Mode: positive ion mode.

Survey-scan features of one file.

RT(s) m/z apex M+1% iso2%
921 660.628 4.9e1 - -
921 784.433 4.5e1 - -
921 656.588 3.7e1 - -
921 426.392 3.5e1 - -
921 466.415 1.2e2 - -
921 783.450 1.1e2 - -
921 512.509 1.0e2 - -
921 424.358 8.3e1 - -
921 596.598 8.1e1 - -
921 554.442 6.8e1 - -
921 485.480 4.4e1 - -
921 515.408 4.3e1 - -
921 609.254 3.9e1 - -
921 663.447 3.8e1 - -
922 533.470 8.7e1 - -
922 511.492 8.7e1 - -
922 467.430 5.6e1 - -
922 635.618 4.8e1 - -
922 486.389 4.3e1 - -
922 657.240 4.3e1 60 -
922 578.552 1.1e2 - -
922 535.483 9.0e1 - -
922 441.349 7.3e1 - -
922 625.250 5.2e1 - -
922 533.360 4.4e1 - -
923 571.469 8.6e1 - -
923 507.460 8.4e1 - -
923 453.402 7.7e1 - -
923 422.358 7.6e1 - -
923 746.528 7.2e1 61 -
923 780.517 7.1e1 74 -
923 454.435 6.6e1 - -
923 456.446 6.4e1 - -
923 451.384 6.3e1 - -
923 579.542 6.0e1 - -
923 357.260 5.2e1 - -
923 644.591 5.0e1 - -
923 455.422 4.7e1 - -
923 822.524 4.5e1 - -
923 156.995 3.9e1 - -
